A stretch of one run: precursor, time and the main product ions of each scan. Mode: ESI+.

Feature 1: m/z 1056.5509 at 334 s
548.285: 100, 520.288: 42, 449.217: 36, 549.288: 34, 509.280: 26, 385.223: 25, 521.284: 17, 362.211: 14, 481.284: 13, 286.159: 11, 351.154: 11, 411.201: 11, 522.305: 9, 350.153: 9, 548.362: 9, 366.179: 8, 136.072: 8, 258.152: 7, 363.205: 7, 381.121: 7, 572.277: 7, 450.223: 7, 199.146: 7, 323.157: 7, 386.225: 7, 550.296: 6, 368.194: 6, 449.391: 6

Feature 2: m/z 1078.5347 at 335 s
570.268: 100, 571.273: 35, 531.256: 35, 572.275: 15, 548.286: 14, 532.257: 11, 549.292: 7, 509.277: 6, 533.266: 6, 1075.652: 5, 550.295: 5, 159.096: 5, 571.166: 4, 136.099: 3, 143.135: 3, 477.086: 3, 551.364: 3, 757.093: 3, 298.955: 3, 470.755: 3, 315.002: 3, 511.275: 3, 531.320: 3, 524.283: 3, 531.206: 3, 510.292: 3, 570.174: 3, 449.222: 3

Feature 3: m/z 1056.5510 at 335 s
548.285: 100, 549.290: 89, 509.280: 40, 362.202: 38, 520.290: 37, 449.216: 36, 286.153: 35, 521.303: 32, 385.226: 32, 350.145: 24, 160.096: 22, 450.226: 22, 199.144: 17, 159.093: 16, 363.210: 14, 510.283: 14, 259.159: 14, 386.227: 13, 247.142: 12, 570.286: 12, 258.175: 11, 477.090: 11, 922.990: 11, 317.190: 11, 289.193: 11, 322.147: 10, 385.277: 10, 843.418: 10

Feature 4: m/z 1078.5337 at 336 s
570.268: 100, 571.270: 50, 531.257: 32, 572.275: 18, 548.288: 14, 1075.509: 11, 549.288: 11, 551.294: 8, 532.254: 8, 217.123: 7, 458.552: 7, 568.476: 7, 571.133: 7, 385.226: 7, 409.164: 7, 1017.207: 7, 410.174: 6, 427.170: 6, 469.294: 6, 571.410: 6, 565.300: 6, 571.340: 6, 140.067: 6, 570.188: 6, 368.182: 6, 520.288: 6, 436.514: 6, 511.282: 5

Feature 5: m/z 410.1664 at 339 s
410.165: 100, 105.075: 18, 289.104: 13, 217.199: 12, 341.045: 11, 373.289: 10, 359.836: 9, 270.125: 9, 230.039: 9, 218.990: 9, 229.091: 9, 335.991: 8, 215.072: 8, 392.254: 8, 404.737: 8, 124.030: 8, 136.080: 8, 232.779: 7, 242.149: 7, 235.120: 7, 405.978: 6, 147.117: 6, 391.149: 5, 201.067: 5, 234.995: 5, 379.153: 5, 407.999: 4

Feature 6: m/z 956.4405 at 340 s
409.161: 100, 570.264: 61, 410.165: 30, 571.273: 23, 387.184: 21, 268.122: 21, 121.066: 19, 549.287: 19, 388.192: 15, 105.075: 15, 850.036: 14, 404.214: 14, 267.124: 13, 574.297: 13, 577.030: 13, 526.174: 12, 478.216: 12, 411.162: 12, 431.128: 12, 537.101: 12, 119.047: 11, 570.360: 10, 939.235: 10, 572.290: 10, 709.096: 10, 412.177: 10, 806.922: 10, 506.124: 9

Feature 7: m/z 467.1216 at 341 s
409.164: 100, 123.113: 15, 410.164: 15, 450.312: 13, 300.904: 12, 342.000: 12, 264.926: 11, 194.096: 11, 84.083: 10, 211.149: 10, 281.050: 10, 193.092: 10, 160.095: 10, 304.834: 10, 244.101: 9, 340.025: 9, 354.190: 9, 409.104: 9, 199.149: 9, 296.055: 8, 189.209: 8, 449.305: 7, 234.882: 7, 263.062: 7, 205.095: 7, 276.034: 7, 298.110: 6, 357.197: 6

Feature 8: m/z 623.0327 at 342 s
540.000: 100, 477.986: 51, 409.165: 48, 621.427: 39, 623.028: 32, 410.170: 30, 393.966: 28, 415.966: 27, 289.951: 24, 616.672: 24, 195.041: 22, 282.288: 20, 269.981: 20, 541.004: 19, 586.109: 19, 209.080: 19, 607.368: 19, 329.807: 18, 416.961: 18, 435.979: 18, 439.077: 18, 558.014: 18, 187.163: 18, 394.024: 18, 311.952: 17, 578.067: 17, 483.901: 17, 455.989: 16

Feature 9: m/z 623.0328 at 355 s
540.012: 100, 623.035: 69, 558.012: 64, 393.978: 51, 475.993: 45, 415.980: 31, 416.953: 29, 477.990: 29, 303.215: 28, 478.025: 28, 439.206: 27, 541.010: 27, 303.977: 26, 455.986: 26, 290.980: 22, 405.257: 22, 579.181: 22, 191.958: 22, 316.172: 22, 243.124: 22, 269.938: 22, 276.133: 22, 353.953: 22, 545.017: 22, 559.014: 22, 498.155: 21, 415.027: 21, 458.963: 21

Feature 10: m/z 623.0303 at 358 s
623.033: 100, 540.006: 68, 415.967: 49, 558.019: 48, 353.966: 40, 455.986: 39, 290.086: 34, 457.983: 33, 360.805: 30, 416.969: 30, 477.986: 30, 327.285: 30, 176.064: 29, 331.944: 29, 375.955: 29, 333.947: 28, 351.967: 28, 215.098: 28, 395.965: 28, 413.969: 28, 528.032: 27, 363.286: 27, 499.056: 27, 621.395: 27, 413.001: 26, 414.004: 26, 162.053: 25, 593.253: 25

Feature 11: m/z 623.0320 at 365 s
623.030: 100, 540.008: 89, 477.994: 48, 558.007: 40, 437.191: 34, 257.939: 33, 548.777: 31, 335.925: 31, 475.984: 30, 413.971: 30, 453.162: 29, 583.086: 28, 457.978: 26, 476.995: 26, 391.117: 25, 454.081: 25, 456.009: 25, 293.233: 25, 559.020: 25, 152.993: 24, 456.080: 24, 207.081: 24, 541.998: 24, 582.985: 24, 325.798: 23, 373.004: 23, 285.947: 22, 378.251: 22

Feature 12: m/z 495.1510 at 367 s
437.191: 100, 438.193: 22, 259.163: 16, 440.194: 15, 439.191: 13, 331.198: 13, 322.055: 12, 377.243: 12, 255.073: 12, 344.183: 12, 403.011: 12, 231.084: 12, 303.122: 12, 416.048: 11, 350.935: 11, 316.939: 10, 362.132: 10, 227.082: 10, 339.095: 10, 297.260: 10, 441.826: 10, 267.150: 9, 493.348: 9, 119.082: 9, 260.916: 8, 437.129: 8, 360.190: 8, 205.175: 8

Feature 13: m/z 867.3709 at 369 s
453.168: 100, 454.168: 44, 437.196: 22, 438.201: 18, 455.172: 14, 604.533: 12, 476.878: 9, 455.264: 8, 452.135: 8, 605.537: 8, 111.011: 8, 119.088: 8, 774.315: 8, 607.676: 8, 687.651: 8, 288.210: 7, 441.208: 7, 376.024: 7, 682.991: 7, 424.668: 6, 839.083: 6, 814.347: 6, 518.714: 6, 556.155: 6, 606.594: 6, 439.193: 6, 507.162: 6, 623.562: 6

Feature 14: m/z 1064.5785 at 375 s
532.292: 100, 533.294: 57, 504.299: 41, 433.223: 27, 346.210: 25, 385.223: 19, 534.299: 16, 286.158: 15, 554.277: 12, 532.366: 10, 142.067: 7, 505.300: 7, 434.228: 6, 536.299: 6, 258.154: 6, 433.380: 6, 331.766: 6, 278.725: 6, 504.171: 6, 386.227: 6, 404.229: 6, 406.246: 6, 175.094: 6, 296.044: 5, 452.849: 5, 159.091: 5, 335.164: 5, 247.142: 5

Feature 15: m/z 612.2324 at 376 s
554.274: 100, 555.270: 93, 337.273: 30, 554.029: 20, 410.259: 15, 338.272: 14, 526.270: 14, 205.007: 13, 555.349: 13, 149.026: 13, 470.182: 12, 576.282: 12, 588.297: 12, 239.007: 12, 371.168: 12, 610.340: 12, 541.255: 11, 164.933: 11, 554.370: 11, 188.114: 11, 471.032: 11, 484.973: 10, 553.458: 10, 286.061: 10, 313.034: 10, 373.331: 10, 570.954: 10, 573.674: 10

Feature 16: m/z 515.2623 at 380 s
515.262: 100, 171.154: 4, 256.157: 3, 184.072: 3, 416.215: 3, 245.224: 3, 223.083: 2, 238.153: 2, 202.105: 2, 300.015: 2, 252.057: 2, 425.213: 2, 388.201: 2, 456.235: 2, 241.132: 2, 479.216: 2, 284.127: 2, 369.343: 2, 304.983: 2, 396.191: 2, 311.267: 2, 363.908: 2, 222.899: 2, 198.056: 2, 306.797: 2, 457.238: 2, 257.029: 2, 298.165: 2

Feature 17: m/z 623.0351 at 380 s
540.000: 100, 623.029: 53, 541.023: 19, 413.976: 17, 168.000: 16, 477.985: 16, 532.234: 16, 415.973: 15, 247.149: 15, 250.909: 15, 133.103: 15, 375.107: 15, 515.273: 15, 558.015: 15, 291.119: 14, 274.925: 14, 203.178: 14, 208.962: 14, 475.981: 13, 394.272: 13, 455.098: 13, 188.018: 13, 396.212: 12, 493.273: 12, 524.998: 12, 66.944: 12, 105.079: 12, 149.101: 12

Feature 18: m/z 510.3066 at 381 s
247.144: 100, 120.083: 84, 219.149: 67, 267.148: 62, 199.143: 48, 220.151: 45, 295.144: 43, 171.150: 30, 346.214: 29, 248.150: 19, 296.149: 19, 202.111: 18, 268.152: 17, 103.056: 16, 247.086: 14, 293.199: 13, 249.136: 13, 286.185: 13, 303.191: 13, 379.970: 12, 268.181: 12, 366.239: 12, 262.176: 12, 275.090: 12, 372.068: 12, 126.126: 12, 141.047: 12, 196.251: 12

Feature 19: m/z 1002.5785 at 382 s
515.262: 100, 493.281: 45, 273.194: 16, 654.315: 10, 247.146: 9, 237.157: 9, 353.846: 9, 188.998: 9, 440.815: 9, 690.664: 8, 219.160: 8, 201.072: 8, 329.298: 8, 346.209: 8, 337.146: 7, 665.160: 7, 863.061: 7, 163.056: 7, 205.120: 7, 373.035: 7, 392.793: 7, 762.276: 7, 106.966: 7, 441.086: 7, 695.996: 7, 888.900: 7, 211.016: 7, 330.168: 7

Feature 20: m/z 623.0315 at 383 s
540.011: 100, 623.031: 99, 415.972: 56, 477.997: 52, 295.149: 48, 190.845: 45, 243.134: 44, 558.019: 43, 393.969: 39, 541.006: 38, 105.071: 38, 468.025: 38, 257.189: 37, 123.993: 34, 175.150: 34, 178.122: 34, 351.961: 34, 621.204: 33, 274.932: 31, 145.106: 30, 384.174: 30, 496.121: 30, 247.139: 30, 132.101: 29, 353.009: 29, 585.403: 28, 208.029: 27, 220.151: 27

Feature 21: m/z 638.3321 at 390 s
638.332: 100, 200.138: 8, 146.982: 7, 393.775: 7, 526.101: 6, 454.047: 6, 475.204: 6, 199.135: 6, 585.941: 6, 323.230: 6, 337.234: 5, 228.165: 5, 413.272: 5, 525.090: 5, 543.320: 5, 412.186: 5, 590.357: 5, 610.370: 5, 325.206: 4, 619.835: 4, 225.916: 4, 307.122: 4, 556.361: 4, 198.127: 4, 276.209: 4, 428.116: 4, 472.271: 4, 410.162: 4

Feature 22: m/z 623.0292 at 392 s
540.005: 100, 283.020: 64, 393.969: 58, 623.028: 51, 475.991: 41, 339.290: 33, 477.986: 33, 541.005: 31, 568.295: 31, 621.297: 28, 479.995: 26, 175.157: 22, 467.994: 22, 299.175: 22, 529.107: 22, 265.942: 21, 289.115: 21, 339.127: 21, 455.979: 21, 457.974: 21, 363.288: 21, 483.201: 21, 406.266: 20, 245.903: 20, 294.013: 20, 391.968: 19, 519.225: 19, 478.053: 18

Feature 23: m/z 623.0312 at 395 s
540.002: 100, 623.028: 83, 123.997: 47, 541.017: 42, 621.412: 40, 477.988: 38, 602.045: 33, 558.012: 33, 393.975: 32, 334.943: 27, 322.292: 25, 283.022: 24, 425.120: 24, 490.351: 24, 281.094: 23, 323.277: 23, 559.193: 23, 621.109: 23, 248.977: 22, 335.081: 22, 227.179: 22, 363.289: 22, 461.051: 21, 539.389: 21, 143.119: 20, 339.282: 20, 413.260: 20, 158.911: 20

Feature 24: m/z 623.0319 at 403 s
623.031: 100, 477.992: 71, 540.006: 65, 602.011: 48, 393.970: 39, 353.966: 38, 541.018: 36, 609.314: 32, 558.024: 31, 290.923: 28, 245.937: 27, 168.002: 27, 495.248: 27, 475.993: 27, 204.972: 26, 292.926: 26, 432.838: 25, 162.055: 23, 327.975: 23, 537.170: 23, 187.074: 22, 351.953: 22, 495.293: 22, 205.191: 22, 310.016: 21, 414.954: 21, 478.029: 21, 505.167: 21

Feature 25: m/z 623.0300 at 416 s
623.029: 100, 540.004: 80, 393.972: 59, 541.013: 31, 478.019: 31, 475.997: 28, 154.106: 26, 252.025: 25, 475.022: 25, 558.016: 24, 307.948: 23, 287.960: 22, 456.987: 22, 455.272: 22, 284.014: 21, 413.985: 21, 415.978: 20, 265.169: 19, 540.122: 19, 175.110: 18, 397.884: 18, 167.999: 18, 238.077: 18, 283.017: 18, 543.014: 18, 435.174: 17, 104.108: 17, 200.135: 17

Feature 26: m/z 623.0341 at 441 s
540.002: 100, 264.263: 53, 393.963: 49, 623.037: 43, 209.094: 40, 411.980: 40, 541.003: 38, 331.957: 37, 207.960: 31, 394.990: 31, 310.307: 31, 253.270: 29, 559.089: 28, 458.012: 28, 124.942: 27, 249.934: 27, 620.538: 27, 269.988: 27, 483.243: 27, 461.281: 26, 351.966: 26, 465.222: 26, 301.149: 26, 334.942: 26, 508.978: 26, 45.032: 25, 310.994: 25, 353.873: 24

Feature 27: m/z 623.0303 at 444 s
623.028: 100, 477.985: 49, 540.003: 44, 413.982: 37, 393.974: 31, 475.982: 29, 541.009: 28, 558.023: 27, 482.385: 26, 331.955: 24, 263.998: 22, 104.106: 22, 245.809: 22, 229.925: 21, 492.285: 21, 168.970: 21, 331.997: 20, 421.002: 20, 228.126: 19, 476.409: 19, 483.366: 19, 265.959: 19, 462.276: 19, 273.931: 19, 311.000: 18, 334.920: 18, 351.964: 18, 539.079: 18

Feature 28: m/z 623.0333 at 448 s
540.005: 100, 623.028: 70, 477.988: 47, 264.265: 34, 393.965: 33, 412.985: 29, 560.560: 29, 270.069: 26, 244.937: 24, 383.130: 24, 113.071: 24, 474.272: 22, 168.028: 22, 358.155: 22, 415.708: 22, 269.932: 21, 563.411: 21, 242.285: 21, 372.950: 21, 411.979: 21, 311.940: 20, 124.110: 20, 373.703: 20, 455.982: 19, 413.978: 19, 290.008: 18, 416.044: 18, 137.095: 18

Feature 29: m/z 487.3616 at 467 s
487.361: 100, 429.327: 15, 340.337: 15, 270.811: 12, 105.071: 11, 240.146: 11, 477.560: 11, 84.081: 11, 242.285: 10, 235.014: 10, 388.260: 10, 181.065: 10, 308.081: 10, 387.286: 10, 469.342: 9, 232.855: 9, 429.199: 9, 244.869: 8, 484.396: 8, 455.234: 7, 466.045: 7, 374.242: 7, 315.073: 6, 397.187: 5, 388.985: 5

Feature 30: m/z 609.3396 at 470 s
609.341: 100, 467.373: 13, 301.166: 10, 170.122: 8, 476.167: 8, 281.700: 8, 341.306: 8, 314.195: 8, 181.087: 7, 311.253: 7, 464.467: 7, 513.264: 7, 425.398: 6, 108.080: 6, 492.170: 6, 176.069: 6, 349.916: 6, 319.219: 6, 506.379: 6, 607.833: 6, 287.145: 6, 435.253: 5, 562.445: 5, 199.093: 5, 572.289: 5, 606.388: 5, 606.144: 5, 572.960: 4

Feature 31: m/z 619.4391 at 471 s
619.441: 100, 477.994: 35, 558.032: 34, 540.003: 32, 413.980: 31, 305.261: 29, 393.980: 28, 208.974: 26, 371.967: 26, 164.963: 24, 148.057: 24, 264.271: 23, 478.995: 23, 133.085: 22, 184.079: 21, 121.101: 21, 398.964: 21, 95.983: 20, 384.213: 20, 542.588: 20, 591.846: 20, 283.277: 20, 314.939: 19, 542.019: 19, 289.947: 19, 232.082: 18, 234.876: 18, 252.022: 18

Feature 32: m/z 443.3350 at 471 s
443.334: 100, 440.357: 15, 133.089: 13, 343.119: 13, 424.329: 12, 110.104: 12, 342.346: 12, 398.325: 12, 102.093: 12, 105.037: 11, 189.001: 11, 341.323: 11, 340.325: 11, 286.192: 11, 283.261: 10, 440.277: 10, 342.306: 10, 284.275: 9, 386.969: 9, 429.302: 9, 109.105: 9, 440.407: 9, 174.945: 8, 219.217: 8, 335.379: 8, 174.102: 8, 343.307: 8, 210.024: 7

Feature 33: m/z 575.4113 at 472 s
575.414: 100, 263.159: 9, 168.065: 9, 230.094: 8, 187.052: 8, 424.685: 8, 393.216: 7, 558.098: 7, 520.386: 7, 266.297: 6, 557.633: 6, 186.077: 6, 465.188: 6, 327.228: 6, 416.293: 6, 564.347: 6, 265.940: 6, 190.129: 5, 199.091: 5, 333.238: 5, 337.304: 5, 457.039: 5, 388.135: 4, 120.088: 4, 531.757: 4, 465.295: 4, 369.359: 4

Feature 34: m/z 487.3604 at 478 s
487.362: 100, 131.049: 14, 256.271: 13, 278.019: 10, 191.078: 10, 161.060: 10, 154.983: 9, 344.017: 9, 275.149: 9, 336.326: 9, 342.305: 9, 307.163: 8, 130.999: 8, 484.303: 8, 127.037: 8, 124.959: 8, 188.960: 7, 358.167: 7, 485.336: 6, 406.254: 6, 466.259: 4

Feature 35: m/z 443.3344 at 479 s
443.331: 100, 271.973: 9, 261.128: 8, 144.090: 8, 221.095: 7, 340.329: 7, 422.430: 7, 324.224: 7, 339.234: 7, 187.109: 7, 368.324: 7, 324.328: 6, 388.664: 6, 399.235: 6, 424.299: 6, 239.108: 6, 188.029: 6, 403.219: 6, 182.977: 6, 340.359: 6, 207.144: 6, 266.280: 6, 405.145: 5, 440.406: 5, 379.013: 4, 184.951: 4, 242.288: 4, 416.921: 4

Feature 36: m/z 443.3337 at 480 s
443.335: 100, 332.237: 8, 368.324: 8, 173.098: 8, 162.998: 8, 197.143: 7, 144.934: 6, 348.226: 6, 155.015: 6, 106.064: 6, 202.103: 6, 203.022: 6, 422.304: 5, 217.079: 5, 123.120: 5, 193.883: 5, 216.851: 5, 300.290: 5, 412.290: 5, 431.442: 5, 309.278: 5, 396.185: 5, 341.283: 5, 287.299: 4, 424.250: 4, 433.107: 4, 441.295: 4, 261.134: 4

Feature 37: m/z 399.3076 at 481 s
399.309: 100, 264.271: 11, 82.068: 10, 397.262: 10, 86.096: 10, 85.031: 9, 126.967: 8, 184.075: 8, 166.060: 8, 149.091: 8, 161.025: 8, 268.305: 8, 166.986: 8, 260.246: 8, 140.145: 7, 154.996: 6, 89.061: 6, 169.107: 5, 241.197: 5, 217.018: 5

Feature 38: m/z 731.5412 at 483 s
377.266: 100, 184.074: 50, 378.267: 24, 169.839: 6, 379.269: 6, 265.240: 5, 134.022: 5, 278.295: 5, 590.526: 5, 614.462: 5, 373.200: 5, 376.421: 4, 377.340: 4, 338.020: 4, 258.824: 4, 510.134: 4, 376.297: 4, 162.187: 4, 341.251: 4, 347.696: 4, 660.396: 4, 339.963: 3, 274.092: 3, 262.035: 3, 138.058: 3, 563.195: 3, 594.597: 3, 591.570: 3

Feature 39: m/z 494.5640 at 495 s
494.567: 100, 307.108: 24, 251.048: 16, 179.096: 15, 104.104: 15, 86.100: 14, 441.217: 14, 130.068: 13, 270.317: 13, 105.128: 13, 243.287: 13, 102.101: 12, 195.138: 12, 442.231: 12, 363.171: 11, 364.174: 11, 419.235: 11, 201.070: 10, 372.248: 10, 169.053: 10, 281.757: 9, 238.865: 9, 242.248: 9, 181.110: 9, 242.279: 9, 256.266: 8, 294.129: 8, 459.301: 8

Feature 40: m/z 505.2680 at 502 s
136.054: 100, 124.114: 61, 138.051: 30, 123.119: 16, 458.259: 11, 203.121: 9, 505.266: 9, 137.058: 8, 415.238: 8, 304.761: 8, 210.929: 8, 467.256: 8, 164.065: 8, 416.243: 8, 97.065: 7, 187.109: 7, 383.119: 7, 147.052: 7, 166.101: 7, 125.095: 6, 198.902: 6, 344.320: 6, 457.285: 6, 150.049: 6, 162.073: 6, 107.082: 6, 137.888: 6, 140.145: 6

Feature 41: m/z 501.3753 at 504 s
501.379: 100, 184.956: 18, 137.058: 14, 136.054: 13, 411.254: 13, 124.116: 13, 231.211: 9, 216.041: 9, 311.294: 8, 499.389: 7, 351.345: 6, 326.164: 6

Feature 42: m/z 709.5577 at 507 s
353.266: 100, 379.281: 69, 380.285: 33, 354.269: 22, 381.298: 10, 184.075: 8, 353.313: 8, 355.271: 7, 378.295: 6, 179.110: 5, 263.262: 5, 386.164: 5, 608.559: 5, 378.325: 4, 378.368: 4, 377.232: 4, 381.091: 4, 131.895: 4, 351.256: 4, 457.230: 4, 107.016: 4, 217.027: 4, 382.695: 4, 329.143: 4, 337.107: 4, 525.286: 4, 377.328: 3, 202.971: 3

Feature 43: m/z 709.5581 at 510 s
379.283: 100, 353.266: 98, 354.268: 41, 565.553: 15, 380.289: 11, 185.121: 10, 345.172: 9, 379.325: 9, 179.103: 8, 356.333: 8, 152.879: 8, 379.183: 8, 407.312: 8, 523.428: 8, 123.957: 8, 184.075: 8, 378.331: 7, 381.292: 7, 560.391: 7, 282.278: 7, 316.101: 7, 656.565: 7, 285.026: 7, 351.121: 6, 225.145: 6, 353.726: 6, 379.241: 6, 390.747: 6

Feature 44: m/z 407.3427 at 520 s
407.342: 100, 184.075: 96, 264.270: 35, 185.079: 23, 405.341: 21, 302.696: 17, 51.030: 16, 262.250: 15, 157.101: 15, 191.180: 13, 265.271: 13, 330.244: 13, 343.078: 12, 182.083: 12, 405.267: 12, 125.004: 11, 139.003: 11, 266.282: 10, 319.208: 10, 143.087: 10, 160.048: 10, 405.186: 9, 350.307: 9, 363.127: 9, 215.139: 9, 328.343: 8, 292.301: 8, 405.297: 8

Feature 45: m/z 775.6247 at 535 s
184.074: 100, 597.469: 16, 86.098: 15, 298.156: 14, 54.070: 14, 147.103: 13, 635.624: 13, 721.483: 13, 387.333: 12, 393.306: 12, 111.082: 11, 369.348: 11, 607.565: 11, 631.558: 11, 676.625: 11, 761.565: 11, 315.307: 11, 473.270: 11, 200.011: 11, 628.512: 10, 265.273: 10, 606.561: 10, 186.075: 10, 222.894: 10, 432.190: 9, 773.487: 9, 204.086: 9, 560.364: 9

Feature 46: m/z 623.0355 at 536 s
540.009: 100, 264.272: 77, 558.020: 62, 623.039: 52, 184.073: 44, 477.992: 43, 331.955: 36, 541.009: 36, 339.147: 26, 407.261: 25, 143.078: 24, 282.277: 23, 313.277: 23, 252.275: 22, 477.031: 22, 393.968: 22, 620.430: 22, 145.998: 22, 193.164: 21, 331.007: 21, 396.965: 21, 253.274: 20, 265.269: 20, 471.339: 20, 196.215: 20, 244.854: 20, 413.981: 20, 521.285: 20

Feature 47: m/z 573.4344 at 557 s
573.437: 100, 112.124: 16, 276.203: 13, 347.204: 13, 500.528: 12, 275.147: 12, 423.314: 12, 186.023: 12, 401.266: 11, 164.013: 11, 523.297: 11, 280.263: 10, 338.345: 10, 525.291: 10, 252.127: 9, 570.394: 9, 531.338: 9, 550.008: 9, 416.130: 9, 268.191: 8, 321.172: 8, 440.290: 8, 533.344: 7, 243.125: 7, 462.345: 7, 552.935: 7, 195.003: 6, 570.474: 6

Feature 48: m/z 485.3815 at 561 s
485.385: 100, 227.253: 15, 482.528: 13, 88.027: 11, 282.324: 11, 317.017: 11, 238.255: 10, 315.229: 10, 466.518: 10, 202.109: 9, 409.253: 9, 483.538: 9, 482.421: 8, 383.326: 8, 356.311: 8, 465.295: 8, 258.265: 7, 222.229: 7, 430.027: 7, 184.079: 7, 306.986: 7, 117.097: 7, 468.090: 6, 254.284: 6, 445.268: 6, 211.152: 6, 378.824: 6, 438.498: 6

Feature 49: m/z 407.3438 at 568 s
184.074: 100, 264.270: 38, 360.322: 17, 391.301: 17, 296.968: 14, 265.272: 13, 389.408: 13, 372.801: 12, 371.777: 12, 124.997: 11, 225.068: 11, 230.244: 11, 202.105: 11, 143.097: 11, 215.101: 10, 366.285: 10, 405.217: 10, 405.337: 10, 147.083: 9, 201.024: 9, 266.176: 9, 361.330: 9, 116.058: 9, 387.328: 9, 405.265: 8, 288.129: 8, 204.086: 8, 368.385: 7

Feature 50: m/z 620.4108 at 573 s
620.408: 100, 264.269: 73, 604.599: 58, 166.091: 53, 144.079: 43, 133.088: 39, 605.599: 38, 175.131: 35, 177.112: 33, 188.106: 30, 89.063: 29, 232.134: 29, 515.331: 29, 408.240: 28, 618.374: 27, 475.174: 27, 483.276: 27, 575.401: 27, 245.937: 25, 99.089: 24, 314.738: 24, 264.299: 23, 317.931: 23, 421.229: 23, 195.064: 23, 617.936: 21, 333.231: 21, 529.321: 21

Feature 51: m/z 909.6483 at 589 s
909.644: 100, 305.984: 26, 306.981: 15, 286.021: 14, 740.531: 12, 824.420: 12, 268.025: 12, 211.244: 11, 253.286: 11, 357.194: 11, 630.602: 10, 905.666: 10, 309.202: 10, 306.015: 9, 118.097: 9, 382.454: 9, 620.771: 9, 669.583: 9, 722.660: 9, 846.598: 9, 575.256: 9, 653.336: 9, 744.594: 9, 853.687: 9, 283.993: 8, 671.338: 8, 889.667: 8, 170.112: 8

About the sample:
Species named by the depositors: Homo sapiens
Instrument: maXis
Preparation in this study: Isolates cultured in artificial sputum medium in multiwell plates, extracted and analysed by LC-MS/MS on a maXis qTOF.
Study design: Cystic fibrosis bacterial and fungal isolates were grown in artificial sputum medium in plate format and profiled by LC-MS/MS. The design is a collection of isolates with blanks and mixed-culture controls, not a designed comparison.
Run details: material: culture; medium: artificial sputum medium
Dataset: CF Strains ASM Media
Repository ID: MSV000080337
